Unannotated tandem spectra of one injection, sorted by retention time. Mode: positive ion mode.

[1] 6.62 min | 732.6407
86.0978:19  124.9997:47  184.0723:1000  185.0756:348  714.5952:98  730.2614:30

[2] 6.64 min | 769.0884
86.0976:17  124.9979:32  184.0731:1000  185.0758:207  186.0764:102  528.3369:16
570.5201:101  580.5308:26  623.4979:48  626.5304:18  627.5254:96  628.5299:116
694.5121:163  731.6035:390  732.6137:22  747.4902:78  753.5859:582  754.5936:42
769.0797:152

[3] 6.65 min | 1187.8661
184.0733:143  623.5001:45  747.4944:72  758.5496:39  758.5792:45  766.5733:94
767.5764:40  772.5826:191  773.5822:91  782.5555:59  783.5784:42  784.5786:1000
785.5876:476  786.5952:41  806.5628:808  807.5642:388  808.5787:234  809.5826:97
810.5897:37  832.5812:59  1170.8629:47  1187.8495:708

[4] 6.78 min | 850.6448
184.0730:171  185.0729:14  734.5453:11  734.5667:24  735.5758:151  751.5525:32
762.5983:17  763.5865:101  767.5746:14  782.5614:14  788.4730:12  790.4879:27
790.5162:18  791.5020:34  792.5870:1000

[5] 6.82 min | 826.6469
184.0723:221  185.0742:14  743.5666:25  766.5906:22  768.5870:1000  795.5756:12
795.6014:14  808.5776:18  808.6428:12  818.5867:12

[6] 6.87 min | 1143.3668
184.0713:119  599.4955:60  731.5604:29  734.5564:29  744.5881:202  758.5853:67
760.5764:1000  761.5891:208  761.6166:40  762.5656:80  762.5882:90  763.5671:45
763.5973:80  765.5682:72  766.5580:130  766.5930:25  766.6262:30  782.5693:316
783.5593:126  794.5639:41  794.5999:53  1143.3802:67

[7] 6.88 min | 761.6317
86.0981:41  125.0003:92  184.0722:1000  185.0748:426  496.3389:28  497.3416:41
578.5223:23  759.1517:137

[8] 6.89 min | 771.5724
124.9995:29  184.0728:1000  185.0753:159  599.4953:74  723.4893:101  760.5829:652
761.5847:94

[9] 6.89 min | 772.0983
124.9982:26  146.9819:23  184.0731:1000  185.0766:81  577.5149:32  599.5015:77
600.5027:73  723.4900:120  724.4868:63  724.5180:25  760.5807:714  761.5853:721
762.5963:39

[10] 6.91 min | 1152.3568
184.0727:163  577.5042:21  599.4897:32  723.4933:111  724.4634:27  724.4923:65
759.5892:34  760.5837:1000  761.5860:626  762.5919:159  763.5777:21  775.5844:21
775.6060:21  782.5653:813  783.5695:865  784.5710:325  785.5906:37  786.5640:21
786.5947:21  810.5970:42  1024.2407:19  1152.3582:742

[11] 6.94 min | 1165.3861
184.0715:133  734.5511:23  758.5500:14  760.5809:1000  761.5711:52  761.5950:63
762.5743:16  782.5633:21  783.5577:16  783.5798:26  784.5623:17  786.5820:20
786.6132:53  808.5859:24  809.5798:30  810.5991:614  811.5955:89  811.6356:12
1165.3757:40

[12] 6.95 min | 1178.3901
184.0724:172  734.5591:27  758.5537:31  759.5856:29  760.5806:939  761.5818:110
762.5754:19  782.5588:41  783.5622:43  784.5664:24  784.5977:29  785.5750:18
786.5983:998  787.5918:130  787.6259:20  788.6183:23  808.5778:47  809.5743:22
810.5975:1000  811.6005:178  812.6047:54  834.6017:24

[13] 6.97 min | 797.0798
184.0734:1000  185.0762:173  186.0780:50  599.4839:47  600.5182:46  627.5326:61
649.5141:87  723.4999:70  749.5134:38  760.5814:345  761.5924:314  773.5128:93
774.5227:56  782.5624:346  783.5717:312  786.5952:325  787.6047:321  788.6081:398
789.5993:234  790.5751:42  790.6306:52  797.0765:331

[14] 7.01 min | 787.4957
86.0984:39  125.0002:92  184.0729:1000  184.9628:27  185.0753:414  524.3698:26
525.3734:39  785.0827:140

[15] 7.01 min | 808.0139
124.9986:10  184.0728:458  185.0753:49  603.5345:28  625.5146:101  749.5061:156
786.5979:669  787.6003:1000  788.6028:451  789.6127:13

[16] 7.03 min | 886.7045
184.0734:132  786.5990:1000  787.6039:331  788.6002:18  811.6097:12  826.5453:14
886.6933:243

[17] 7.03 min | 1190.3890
184.0717:65  625.5184:40  749.5046:56  784.5820:14  786.5972:741  787.6011:87
788.6102:14  808.5787:1000  809.5830:70  810.5944:20  833.5852:11  1190.3776:249

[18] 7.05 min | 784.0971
184.0729:1000  185.0762:42

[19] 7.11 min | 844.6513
184.0721:117  786.5977:1000  844.6474:213

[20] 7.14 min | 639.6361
88.1135:396  264.2677:109  282.2770:24  510.1853:6  510.2762:16  516.5203:10
534.5234:277  552.5343:111  622.3044:21  622.4020:25  639.6368:1000

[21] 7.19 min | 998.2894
207.0314:10  221.0851:8  223.0613:13  266.9986:30  281.0509:50  297.0850:6
341.0182:75  355.0686:178  371.0999:191  415.0284:13  429.0876:145  445.1181:123
503.1028:72  519.1337:31  593.1564:7  651.1393:6  725.1539:14  741.2057:7
812.6227:10  963.2369:94  981.5620:8  998.2839:1000

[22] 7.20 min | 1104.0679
184.0702:305  534.5255:365  774.5734:168  774.6099:633  782.5657:191  786.5866:383
787.5901:133  792.6119:296  794.6033:252  800.5824:156  801.0887:141  801.5571:186
801.5885:223  802.0710:253  808.5601:456  808.5928:433  809.5850:351  810.5988:307
812.6072:1000  817.5984:158  819.6163:135  834.5944:417

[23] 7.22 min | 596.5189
237.2252:12  245.2207:19  263.2329:29  297.2457:45  299.2577:302  311.2590:124
319.2688:10  325.2735:134  337.2747:258  339.2825:22  519.4818:127  529.4594:45
547.4755:100  561.4886:1000  579.4993:151  596.5248:643

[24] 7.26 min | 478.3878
88.0786:48  88.1148:1000  337.2727:58  428.3638:22  478.3941:818

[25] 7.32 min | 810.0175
125.0009:23  184.0739:1000  185.0755:13  581.5461:18  624.5594:13  626.5220:44
722.5707:14  748.5576:14  749.5045:21  750.5160:52  775.5152:26  785.6519:53
786.5850:42  786.6321:10  788.6008:10  807.6231:115  808.0121:37

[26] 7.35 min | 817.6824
184.0728:341  185.0742:11  465.3459:22  634.5294:27  730.5768:9  758.5139:137
758.5727:10  759.5712:111  759.6375:723  799.6426:8  799.6818:18  817.6770:1000

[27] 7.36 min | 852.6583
184.0732:118  792.5132:19  794.6050:1000  852.6508:483

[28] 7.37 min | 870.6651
184.0733:106  812.6151:1000  870.6602:334

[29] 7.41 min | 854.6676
184.0735:106  796.6191:1000  854.6694:216

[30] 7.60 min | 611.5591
312.2599:10  313.2737:46  314.2768:105  337.2733:56  338.2768:85  340.2943:11
575.5002:16  576.5047:1000  594.5134:31

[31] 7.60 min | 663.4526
327.0774:14  339.2878:5  341.2956:7  342.2934:6  383.1393:39  439.2030:109
493.6806:9  495.2620:406  551.3254:361  607.3878:449  628.5212:18  661.3397:9
663.4497:1000

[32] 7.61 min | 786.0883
86.0986:10  124.9989:22  184.0730:1000  185.0755:29  762.6019:11  767.6409:15
784.0919:12

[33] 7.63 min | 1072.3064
221.0853:14  223.0624:6  266.9978:10  281.0526:31  297.0779:11  341.0165:47
355.0693:146  371.0996:147  415.0357:6  429.0874:110  445.1195:101  503.1032:52
519.1412:27  577.1320:21  799.1953:6  1021.2177:10  1037.2672:136  1072.3016:1000

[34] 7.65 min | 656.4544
157.1132:18  184.0703:53  252.9818:16  266.1606:40  281.0118:117  281.0276:16
297.0113:100  309.0466:578  325.0374:88  337.0769:123  341.2874:18  369.3502:38
549.2851:206  579.3323:269  591.3730:1000  609.3808:36  621.4180:367  639.4326:206
639.5435:62  656.4589:467

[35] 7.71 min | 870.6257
184.0728:52  665.5767:7  687.5694:32  783.5621:9  810.5997:16  811.5611:172
812.6099:393  870.6306:1000

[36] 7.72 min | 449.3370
59.0631:546  59.0741:79  162.9401:79  222.0200:69  410.3039:86  414.3028:13
419.3161:406  419.8154:25  449.3406:1000

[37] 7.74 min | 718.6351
83.0884:45  100.1132:1000  184.0737:975  185.0766:73  319.1905:70  369.3586:49
577.5139:114  658.4692:61  658.4868:46  700.5960:79

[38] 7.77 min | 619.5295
135.1190:16  191.1804:11  261.2314:38  263.2335:10  271.2466:26  289.2557:38
305.2826:7  313.2730:37  317.2533:11  337.2701:66  339.2875:70  341.3055:26
363.2756:20  363.2931:18  370.3620:15  509.4722:9  527.4725:28  527.4915:8
545.4944:23  601.5152:553  601.5674:15  619.5274:1000

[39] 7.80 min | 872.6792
184.0730:161  785.5903:12  799.6586:23  813.5667:13  814.6284:1000

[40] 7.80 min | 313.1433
57.0745:25  65.0435:10  91.0552:805  101.1072:17  121.0290:28  149.0235:1000
182.1617:45  194.0813:23  205.0853:405  239.0675:39  239.0827:39  239.1526:13
260.2055:14  296.1593:43  296.2467:43

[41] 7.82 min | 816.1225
184.0727:1000  185.0763:198  186.0758:69  638.5933:41  639.5919:29  750.5580:42
750.5963:46  758.5663:165  760.5836:38  762.5700:27  762.5980:42  795.6354:45
796.6266:52  797.6686:30  799.6602:61  809.6228:53  809.6589:92  810.5934:195
810.6497:103  811.5779:39  813.0824:44  816.1332:118

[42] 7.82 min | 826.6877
184.0726:1000  185.0757:158  262.2496:65  616.5936:52  628.6030:216  646.6085:307
664.6201:39  767.5418:63  768.5735:42  808.6642:831  824.0453:36

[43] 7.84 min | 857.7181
184.0721:186  716.5986:10  758.5728:18  798.6440:16  799.6642:1000  813.6821:26

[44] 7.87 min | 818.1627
184.0724:1000  185.0790:164  186.0789:184  187.0795:75  612.6132:72  616.5905:64
638.5896:131  638.6385:66  652.5791:124  653.6131:75  655.6436:149  759.5468:259
760.5806:655  762.5887:54  776.6003:235  799.6562:280  799.6827:329  800.6777:349
813.6876:704  814.6647:56  814.7034:207  815.7050:74

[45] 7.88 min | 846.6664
184.0723:207  185.0756:15  787.5610:41  787.6678:40  788.6661:1000

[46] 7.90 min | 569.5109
71.0884:14  313.2722:237  551.5006:1000

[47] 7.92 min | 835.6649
652.5973:109  776.5897:200  835.6613:1000

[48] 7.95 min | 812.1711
184.0729:1000  185.0760:49  626.5815:79  627.5585:21  627.5878:53  628.5872:57
652.5969:81  653.6038:57  750.5731:142  751.5756:155  752.5730:79  753.5620:19
753.5951:23  776.5913:156  777.6014:128  787.6683:502  788.6675:535  793.6727:46
794.6691:30  809.6485:722  810.5632:23  810.6522:650

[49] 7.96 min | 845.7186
184.0728:181  758.5660:19  787.5907:29  787.6645:1000  845.7090:266

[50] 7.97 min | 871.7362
184.0726:153  784.5831:10  811.6546:27  812.5637:23  813.6107:17  813.6815:1000
871.7313:161

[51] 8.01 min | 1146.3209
267.0012:15  281.0519:32  297.0818:15  341.0198:34  355.0704:124  371.1011:109
429.0878:105  445.1197:77  503.1034:44  519.1328:24  776.5888:8  809.6552:17
835.6229:7  835.6662:86  836.1399:9  836.6721:25  849.1369:9  889.2456:6
1095.2422:11  1111.2681:72  1111.3070:32  1146.3185:1000

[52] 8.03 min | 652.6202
59.0634:19  245.2240:9  263.2316:19  297.2786:95  311.2946:104  337.2745:15
353.2765:11  355.2846:171  355.3233:15  369.3475:9  379.2823:107  407.3172:61
435.3499:39  519.4419:29  547.4728:47  575.5046:61  603.5605:11  616.5914:16
617.5470:160  634.6079:43  635.5616:20  652.6217:1000

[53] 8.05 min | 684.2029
73.0473:6  147.0667:16  149.0433:6  207.0318:19  221.0854:48  267.0063:21
281.0530:29  295.1011:14  324.9869:10  341.0183:151  355.0704:102  400.9996:17
415.0224:10  429.0879:287  467.3882:8  475.0068:22  551.5030:7  580.5468:7
643.2994:15  649.5372:37  667.4558:15  684.2009:1000

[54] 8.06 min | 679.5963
59.0637:223  262.2593:6  263.2338:6  379.2832:31  380.2859:26  381.2971:28
382.3038:34  383.3137:9  384.3226:6  408.3185:5  490.3781:10  490.4019:6
573.4909:9  574.4766:8  581.5346:6  602.5209:35  602.5777:6  643.5239:6
644.5282:16  662.5408:13  679.5922:1000

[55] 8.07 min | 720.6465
59.0641:15  100.1130:253  143.1572:12  184.0746:202  262.2539:12  296.2983:23
321.2074:24  322.2110:32  327.2951:12  369.3496:81  579.5329:605  599.5928:16
603.5634:17  603.5973:78  605.5572:25  620.5947:13  660.4507:13  660.4851:58
660.5207:50  685.5708:31  703.5729:22  720.6431:1000

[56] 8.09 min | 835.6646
652.5983:101  776.5907:198  835.6618:1000

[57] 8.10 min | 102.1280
57.0743:15  58.0687:172  60.0486:502  60.0850:181  72.0840:33  74.0998:120
84.0838:9  102.1294:1000

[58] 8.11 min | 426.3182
86.1007:31  88.1112:7  118.9223:30  124.9984:6  134.0971:12  135.9229:6
136.9339:12  162.9463:141  184.0749:21  222.0231:60  262.2531:63  264.2707:19
288.9334:9  405.8095:21  409.2678:21  409.4097:58  411.3156:21  417.3091:182
426.3180:1000

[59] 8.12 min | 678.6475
59.0629:67  262.2569:37  369.3417:29  379.2827:127  379.3022:59  381.3055:125
383.3127:101  407.3088:80  407.3317:34  433.3392:32  461.3582:118  545.4449:35
573.4854:175  580.5407:46  601.5102:178  643.5319:96  643.6411:29  660.6115:59
660.6362:102  661.5463:34  661.5599:44  678.6473:1000

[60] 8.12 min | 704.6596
59.0644:76  59.0871:7  119.0855:8  184.0735:322  185.0749:44  235.2458:7
317.1996:17  337.2678:18  369.3524:69  370.3415:18  370.3631:48  628.6049:18
686.5765:19  702.3990:6  704.6644:1000

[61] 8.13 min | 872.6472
184.0732:50  185.0762:7  667.6010:17  689.5836:46  785.5932:10  796.6907:6
813.5719:228  813.6799:16  814.6848:372  872.6467:1000

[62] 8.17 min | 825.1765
184.0729:1000  185.0760:82  640.6032:67  641.6083:227  642.6037:132  652.5886:59
653.5988:51  765.5916:340  766.5966:263  776.5901:151  777.5925:94  813.6780:491
814.6838:464  815.7010:38  823.6575:68

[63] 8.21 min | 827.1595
124.9994:15  184.0728:787  185.0754:17  600.6073:12  601.6055:12  612.6079:10
618.6147:12  630.6156:14  631.6188:14  642.5962:10  643.6080:11  767.6028:23
792.5497:11  797.6226:42  802.6696:9  809.6804:29  823.6716:11  824.6542:10
825.0068:9  825.0477:11  825.6552:11  827.1557:1000

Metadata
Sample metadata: run type: pooled QC; method: positive mode
Study: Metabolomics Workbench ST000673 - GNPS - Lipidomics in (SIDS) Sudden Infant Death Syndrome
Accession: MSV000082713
